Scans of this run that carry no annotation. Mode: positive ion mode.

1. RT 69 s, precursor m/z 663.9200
607.3630  100
551.1917  52
495.1159  31
608.2795  31
496.0480  27
625.1157  20
561.1782  11
552.1591  9
471.0988  9
551.3552  8
604.2716  8
609.0590  8
334.0529  8
465.0531  8
608.6065  7
661.0218  7
331.8296  7
330.9608  6

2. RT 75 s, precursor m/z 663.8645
607.3247  100
551.2330  62
495.0681  30
608.3001  23
552.2339  20
469.8976  13
552.0513  13
496.1146  11
644.1110  11
381.8658  11
636.1154  10
551.6495  9
626.9592  9
612.4594  8
332.1486  8
600.1151  8
248.8031  8
646.3031  8

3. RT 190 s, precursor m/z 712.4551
384.8543  100
502.9187  41
441.8362  38
561.0115  37
545.9524  33
693.0336  29
546.9492  22
694.9608  16
534.8817  15
560.0203  13
382.7756  12
385.8300  12
581.0079  11
579.9418  11
621.0673  10
532.9714  10
695.2212  9
439.9741  9

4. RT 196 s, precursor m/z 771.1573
576.9147  100
576.0239  34
424.8312  21
574.9779  10
441.8499  7
577.9864  5
439.7771  3
724.8851  2

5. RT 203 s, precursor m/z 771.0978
576.1110  100
725.0931  70
441.7911  60
751.1083  49
497.8956  47
575.3969  46
730.7419  45
440.8806  43
388.7406  41
539.9797  40
439.9106  39
665.8678  38
381.0218  38
633.0219  35
503.9193  35
530.8342  34
663.0852  34
724.7790  32

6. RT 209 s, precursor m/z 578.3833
558.0427  100
559.8913  55
560.9922  55
517.0032  54
540.0488  53
221.7609  51
562.0219  41
504.0621  38
559.2393  35
456.0529  33
296.8973  33
463.9758  31
560.1819  30
339.8033  30
321.7117  30
515.0515  29
306.0858  28
304.9048  27

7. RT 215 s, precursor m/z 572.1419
535.9386  100
500.1478  82
493.0080  82
435.8347  79
523.7638  73
553.8147  70
535.0157  66
341.8344  65
544.7476  65
551.9580  65
349.8659  57
552.1593  57
554.9287  56
425.0225  49
543.3929  49
460.8274  46
478.8969  46
321.8972  45

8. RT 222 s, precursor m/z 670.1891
622.0020  100
622.9649  26
652.9862  12
620.0715  9
604.9763  9
603.9965  7
561.9952  7
635.0322  4
605.9606  4
621.0230  3
563.0347  3
651.9318  3
617.0063  2

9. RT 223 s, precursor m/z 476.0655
459.0800  100
455.8910  41
473.3972  41
439.8947  38
218.9597  23
383.9162  23
406.0539  20
415.9281  19
435.9906  19
458.6839  17
460.0530  14
458.1480  12
459.2225  12
331.8039  12
403.0533  11
411.1161  11
430.9281  11
457.0612  11

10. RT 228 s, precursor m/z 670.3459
441.8353  100
652.1532  27
621.9651  24
620.0831  18
653.1012  17
651.1699  17
633.1451  16
442.7956  15
459.9838  14
473.9832  13
650.1524  13
604.0392  13
589.9282  12
575.6801  11
611.2411  11
650.5581  11
584.9282  11
536.0284  10

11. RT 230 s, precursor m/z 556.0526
536.0571  100
445.8045  68
507.8029  62
538.1926  44
478.9780  43
329.3358  38
516.1539  36
463.7718  34
472.3349  31
476.0532  28
536.8647  27
528.1472  27
324.8344  27
472.7737  27
492.9280  25
339.8766  25
539.0543  24
485.8036  23

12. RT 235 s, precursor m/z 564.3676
547.1989  100
548.1978  24
177.0153  11
295.0503  9
459.0670  8
503.9928  8
529.0947  7
200.8970  6
515.9858  5
389.0549  5
545.1343  5
326.9056  5
531.9943  4
308.1725  4
290.9285  4
503.1134  4
417.6616  4
427.4927  4

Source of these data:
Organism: Fungi
MS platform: amaZon X
Preparation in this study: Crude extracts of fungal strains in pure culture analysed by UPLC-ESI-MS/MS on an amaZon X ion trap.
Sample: setting: root endosphere isolate; material: crude extract of pure fungal culture; method: UPLC-ESI-MS/MS, amaZon X
Title: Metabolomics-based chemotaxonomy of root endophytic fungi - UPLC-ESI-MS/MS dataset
